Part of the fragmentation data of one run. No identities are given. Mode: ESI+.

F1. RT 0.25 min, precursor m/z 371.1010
strong (>30%): 355.069
medium (5-30%): 90.907 90.931 90.947 90.975 91.032 127.005 127.023 143.040 189.785 189.846 189.922 191.777 343.272

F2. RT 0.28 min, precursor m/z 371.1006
strong (>30%): 355.070
medium (5-30%): 90.938 90.954 90.981 90.991 127.012 127.070 143.038 189.786 189.800 191.773 262.823 307.690 343.277

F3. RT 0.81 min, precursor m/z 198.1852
strong (>30%): 84.959 170.945
medium (5-30%): 154.950 188.955

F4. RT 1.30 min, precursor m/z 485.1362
strong (>30%): 298.052
medium (5-30%): 127.053 127.093 127.148 143.047 189.783 189.890 191.785 199.855 235.021 262.831 307.706 343.291 467.258

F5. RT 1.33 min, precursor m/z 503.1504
strong (>30%): 322.076 467.270
medium (5-30%): 127.065 127.095 127.110 182.081 189.837 189.858 189.987 262.841 281.051 299.060 343.298 474.928

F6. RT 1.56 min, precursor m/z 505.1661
strong (>30%): 153.040 285.083
medium (5-30%): 127.066 127.150 143.031 189.797 189.810 189.875 189.989 203.082 221.092 262.838 343.298 467.265

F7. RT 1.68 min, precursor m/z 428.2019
strong (>30%): 169.133
medium (5-30%): 127.000 127.041 127.096 189.869 189.946 189.969 262.839 328.185 343.295 410.189
weak (<5%): 143.025 189.823 189.895

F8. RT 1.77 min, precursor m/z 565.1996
strong (>30%): 283.103 467.257
medium (5-30%): 151.061 189.810 189.835 189.870 189.944 190.019 262.833 313.760 313.882 343.291 362.189 474.896

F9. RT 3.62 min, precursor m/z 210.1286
strong (>30%): 192.095 193.101
medium (5-30%): 90.957 191.089
weak (<5%): 90.944 189.912

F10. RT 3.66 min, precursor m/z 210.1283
strong (>30%): 192.095 193.101
medium (5-30%): 191.089

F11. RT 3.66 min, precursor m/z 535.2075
strong (>30%): 210.128
medium (5-30%): 191.089 192.095 193.102

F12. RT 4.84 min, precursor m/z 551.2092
strong (>30%): 287.100 467.261 533.184
medium (5-30%): 143.035 189.769 191.769 262.837 328.149 341.694 343.296 361.141 446.189 474.883 507.206

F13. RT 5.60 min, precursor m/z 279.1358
strong (>30%): 192.102 251.139
medium (5-30%): 134.096 237.123 261.123
weak (<5%): 233.128

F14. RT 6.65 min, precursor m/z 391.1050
strong (>30%): 293.137
medium (5-30%): 127.023 127.048 127.058 127.105 189.778 189.871 189.887 189.945 262.839 311.149 313.690 341.729 343.300

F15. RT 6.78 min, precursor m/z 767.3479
strong (>30%): 591.317
medium (5-30%): 262.830 307.677 343.163 467.252 572.122 672.837

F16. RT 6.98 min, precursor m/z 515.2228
strong (>30%): 279.158
medium (5-30%): 165.091 189.781 189.802 189.840 189.891 189.967 190.023 261.149 262.840 343.306 467.272 474.922 498.264

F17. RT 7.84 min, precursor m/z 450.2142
strong (>30%): 257.157 274.183
medium (5-30%): 127.062 143.026 189.789 189.845 211.114 229.125 286.183 298.184 307.664 341.663 432.255 433.188

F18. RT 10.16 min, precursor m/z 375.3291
strong (>30%): 313.237
medium (5-30%): 211.205 341.695
weak (<5%): 90.891 90.896 90.977

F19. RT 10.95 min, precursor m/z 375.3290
strong (>30%): 313.237
medium (5-30%): 90.908 90.927 90.933 90.954 126.960 126.968 127.001 127.036 191.775 200.763 211.205 262.840 341.691

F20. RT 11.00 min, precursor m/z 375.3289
strong (>30%): 313.237 341.691
medium (5-30%): 90.949 90.983 127.019 143.027 173.062 189.801 189.889 189.966 200.763 211.204 262.832 353.188

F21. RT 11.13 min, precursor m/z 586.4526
strong (>30%): 341.652 467.269 569.424
medium (5-30%): 189.793 189.838 189.867 189.895 199.875 200.765 262.839 307.669 343.301 474.905 572.108

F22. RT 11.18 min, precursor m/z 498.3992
strong (>30%): 481.372
medium (5-30%): 126.988 189.866 191.779 200.763 327.202 341.676 341.732 467.265
weak (<5%): 126.947 143.042 189.789 199.874 474.913

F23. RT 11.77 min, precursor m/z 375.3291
strong (>30%): 313.237 341.694
medium (5-30%): 90.914 90.919 90.933 91.021 126.973 127.046 189.782 189.872 191.786 200.769 211.204 262.845

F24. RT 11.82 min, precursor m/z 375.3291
strong (>30%): 313.237 341.688
medium (5-30%): 90.899 90.913 90.923 90.930 90.954 90.981 126.987 189.794 191.784 200.770 211.204 343.297

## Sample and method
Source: Homo sapiens
Instrument: LTQ Orbitrap
Material: urine
Method: positive ionization, DDA, LTQ Orbitrap
Time: 240 min
Treatment: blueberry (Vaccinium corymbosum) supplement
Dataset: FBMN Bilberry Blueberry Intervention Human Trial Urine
